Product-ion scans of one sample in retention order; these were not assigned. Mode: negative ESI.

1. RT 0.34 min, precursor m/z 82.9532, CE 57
66.958	12
82.953	100

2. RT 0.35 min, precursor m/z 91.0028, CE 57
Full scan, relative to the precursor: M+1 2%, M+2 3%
70.463	88
88.224	100

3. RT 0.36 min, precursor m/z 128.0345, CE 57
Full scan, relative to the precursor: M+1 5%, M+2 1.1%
66.102	7
128.035	100

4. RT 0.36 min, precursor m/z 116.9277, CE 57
73.029	4
73.190	3
76.112	2
79.411	3
87.783	3
99.925	75
116.928	100

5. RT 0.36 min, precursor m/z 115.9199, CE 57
98.035	6
99.925	83
115.920	100

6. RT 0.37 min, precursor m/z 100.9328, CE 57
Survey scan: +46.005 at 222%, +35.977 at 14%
63.734	36
100.933	100

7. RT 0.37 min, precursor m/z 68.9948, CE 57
52.092	5
68.995	100

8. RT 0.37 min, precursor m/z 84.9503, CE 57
68.955	14
81.844	1
84.950	100

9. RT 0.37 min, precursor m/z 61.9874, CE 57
54.511	2
61.987	100

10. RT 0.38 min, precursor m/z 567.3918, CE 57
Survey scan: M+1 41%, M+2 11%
173.218	96
255.052	100
294.136	86
311.837	98

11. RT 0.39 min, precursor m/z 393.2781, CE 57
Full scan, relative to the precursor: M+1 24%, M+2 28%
62.903	100
250.189	89
318.665	90
336.060	94

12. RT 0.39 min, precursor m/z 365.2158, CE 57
75.090	21
148.052	100
180.042	95
204.780	22

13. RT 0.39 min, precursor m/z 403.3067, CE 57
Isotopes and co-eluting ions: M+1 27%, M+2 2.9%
206.756	100
297.260	60
302.556	68
343.260	54

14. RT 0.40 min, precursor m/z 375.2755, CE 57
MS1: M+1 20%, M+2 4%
83.999	74
109.765	78
153.081	71
184.245	100
246.354	84

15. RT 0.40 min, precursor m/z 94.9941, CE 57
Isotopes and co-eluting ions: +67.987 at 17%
62.377	19
69.330	19
94.994	100

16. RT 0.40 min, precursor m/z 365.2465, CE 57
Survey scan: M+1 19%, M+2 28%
63.575	69
65.967	68
73.488	65
116.438	64
117.647	71
180.042	82
232.620	83
264.411	73
302.554	100

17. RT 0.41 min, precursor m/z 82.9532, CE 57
66.958	13
82.953	100

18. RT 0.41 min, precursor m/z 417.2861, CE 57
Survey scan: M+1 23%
215.375	90
245.508	94
278.789	100

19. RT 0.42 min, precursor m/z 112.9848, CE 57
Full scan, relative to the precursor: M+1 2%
68.995	100
112.985	4

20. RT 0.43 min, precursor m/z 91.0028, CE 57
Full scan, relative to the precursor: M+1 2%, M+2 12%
63.498	96
76.534	100

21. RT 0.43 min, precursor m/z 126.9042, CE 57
63.961	3
79.956	44
80.964	22
126.904	100

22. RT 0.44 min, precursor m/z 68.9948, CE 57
68.995	100
69.453	4

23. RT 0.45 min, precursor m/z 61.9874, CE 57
61.987	100

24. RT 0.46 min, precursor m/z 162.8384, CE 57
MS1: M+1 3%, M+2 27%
69.735	2
70.300	3
82.396	2
162.839	100

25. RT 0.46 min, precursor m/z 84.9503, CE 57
52.960	1
68.955	12
84.950	100

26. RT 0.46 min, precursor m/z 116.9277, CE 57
73.028	8
99.925	66
100.925	3
105.896	2
116.928	100

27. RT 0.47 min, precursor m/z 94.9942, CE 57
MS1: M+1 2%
58.195	13
59.715	12
65.159	12
67.818	12
76.969	19
94.994	100

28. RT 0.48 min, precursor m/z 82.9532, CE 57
66.958	12
82.953	100

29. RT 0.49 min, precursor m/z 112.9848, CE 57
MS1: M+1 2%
68.995	100
112.985	4

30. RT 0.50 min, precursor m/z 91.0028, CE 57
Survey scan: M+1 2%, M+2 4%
51.382	100
56.134	90
59.458	82
61.329	83

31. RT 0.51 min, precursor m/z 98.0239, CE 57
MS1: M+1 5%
80.547	21
98.024	100

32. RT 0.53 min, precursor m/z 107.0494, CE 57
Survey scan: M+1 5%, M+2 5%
106.042	3
107.028	2
107.049	100
107.074	1

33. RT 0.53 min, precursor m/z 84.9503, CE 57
52.960	1
68.955	12
84.950	100

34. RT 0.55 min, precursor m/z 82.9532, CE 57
66.958	12
82.953	100

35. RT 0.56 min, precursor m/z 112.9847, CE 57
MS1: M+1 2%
68.995	100
112.985	3

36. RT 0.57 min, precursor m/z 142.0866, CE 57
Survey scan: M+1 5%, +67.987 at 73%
73.011	65
142.087	100

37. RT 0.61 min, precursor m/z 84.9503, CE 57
68.955	11
73.015	1
84.950	100

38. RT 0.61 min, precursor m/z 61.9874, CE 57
51.919	1
61.987	100

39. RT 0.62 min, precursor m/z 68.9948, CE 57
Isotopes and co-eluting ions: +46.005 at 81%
65.195	4
68.995	100

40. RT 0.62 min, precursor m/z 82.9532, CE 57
66.958	13
82.953	100

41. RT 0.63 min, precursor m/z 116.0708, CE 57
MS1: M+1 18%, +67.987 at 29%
99.925	97
116.071	100

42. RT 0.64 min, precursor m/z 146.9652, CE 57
61.987	100
68.994	3
87.924	8
102.948	13
123.945	4

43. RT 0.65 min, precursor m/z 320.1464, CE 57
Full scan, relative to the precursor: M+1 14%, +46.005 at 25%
51.525	4
51.581	4
61.806	5
61.987	100
93.305	5
118.465	5
174.279	6
257.151	8
285.975	5

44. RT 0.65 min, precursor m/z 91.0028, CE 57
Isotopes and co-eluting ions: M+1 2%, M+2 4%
59.936	100
83.599	89

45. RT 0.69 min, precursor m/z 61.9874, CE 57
61.987	100

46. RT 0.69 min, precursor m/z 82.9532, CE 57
66.958	13
82.953	100

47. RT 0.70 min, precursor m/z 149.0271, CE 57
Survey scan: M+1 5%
53.994	87
58.050	88
69.250	88
114.476	100
129.555	95
131.756	93

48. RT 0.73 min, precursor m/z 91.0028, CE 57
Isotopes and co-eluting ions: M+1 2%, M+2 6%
51.245	85
80.708	100

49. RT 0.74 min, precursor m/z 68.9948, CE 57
54.819	2
55.804	3
60.706	3
68.995	100

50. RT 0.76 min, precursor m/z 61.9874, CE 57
61.987	100

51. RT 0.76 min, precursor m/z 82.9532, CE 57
66.958	13
82.953	100

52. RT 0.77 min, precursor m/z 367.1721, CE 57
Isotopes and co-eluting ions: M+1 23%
68.351	27
95.908	26
114.404	29
118.688	29
133.806	29
183.082	100

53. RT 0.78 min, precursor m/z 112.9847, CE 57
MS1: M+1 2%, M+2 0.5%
68.995	100
112.985	4

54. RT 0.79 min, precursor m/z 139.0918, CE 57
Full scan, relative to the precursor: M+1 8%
86.022	18
102.908	21
104.934	17
139.092	100

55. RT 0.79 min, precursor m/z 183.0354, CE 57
136.070	2
139.049	1
139.092	100
139.117	2

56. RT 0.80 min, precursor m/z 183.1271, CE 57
91.984	1
136.070	3
139.051	2
139.092	100
139.124	2
147.861	1

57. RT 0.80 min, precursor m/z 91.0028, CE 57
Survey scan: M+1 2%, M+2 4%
68.589	100

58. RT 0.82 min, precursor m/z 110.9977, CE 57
94.183	100

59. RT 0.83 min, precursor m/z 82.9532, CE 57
66.958	12
82.953	100

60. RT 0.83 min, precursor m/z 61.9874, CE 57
61.987	100

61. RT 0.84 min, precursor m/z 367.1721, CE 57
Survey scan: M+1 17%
56.191	81
73.536	83
74.632	69
138.045	85
166.153	76
174.290	83
197.366	84
209.760	100
213.738	79

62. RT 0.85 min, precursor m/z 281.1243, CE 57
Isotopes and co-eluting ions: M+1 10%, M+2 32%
53.426	69
66.650	85
77.413	70
82.738	79
129.292	85
146.072	78
150.883	100
168.030	88

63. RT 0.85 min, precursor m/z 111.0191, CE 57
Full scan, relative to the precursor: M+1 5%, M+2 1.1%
54.564	6
111.019	100

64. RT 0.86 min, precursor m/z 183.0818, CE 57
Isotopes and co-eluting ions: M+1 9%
139.092	93
183.082	100

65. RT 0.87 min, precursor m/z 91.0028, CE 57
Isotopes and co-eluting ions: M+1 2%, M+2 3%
50.692	84
57.771	77
79.396	84
88.051	100

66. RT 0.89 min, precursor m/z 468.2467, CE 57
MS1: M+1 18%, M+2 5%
59.889	81
226.815	88
234.175	87
457.737	100

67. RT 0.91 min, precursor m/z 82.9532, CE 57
66.958	13
82.953	100

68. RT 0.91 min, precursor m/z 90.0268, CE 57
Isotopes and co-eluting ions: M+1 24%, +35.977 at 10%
55.891	5
56.323	4
58.342	4
71.195	5
74.834	5
90.027	100

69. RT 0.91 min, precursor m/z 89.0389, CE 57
55.949	31
71.013	100
71.023	28
87.008	48

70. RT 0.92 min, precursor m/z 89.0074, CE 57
71.013	100
80.082	36
87.008	51

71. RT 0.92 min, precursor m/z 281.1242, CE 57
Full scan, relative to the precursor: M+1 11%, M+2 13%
57.746	15
61.987	100
67.276	18
75.814	14
85.073	13
87.540	15
93.604	16
167.431	16
264.593	14

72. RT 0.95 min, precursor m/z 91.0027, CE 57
51.354	93
59.303	100
76.297	87

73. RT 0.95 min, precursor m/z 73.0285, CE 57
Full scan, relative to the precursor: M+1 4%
59.655	1
62.562	1
71.325	1
73.029	100

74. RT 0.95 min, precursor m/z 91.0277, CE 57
53.146	6
57.031	5
75.821	6
91.028	100

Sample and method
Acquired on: Thermo Q Exactive HF hybrid Orbitrap
Run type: medium control
Medium: Brain Heart Infusion
Material: bacterial growth medium
Dose: 20 µM
Treatment: Tripelennaminehydrochloride
Sample: sample source: bacterial growth media
Study: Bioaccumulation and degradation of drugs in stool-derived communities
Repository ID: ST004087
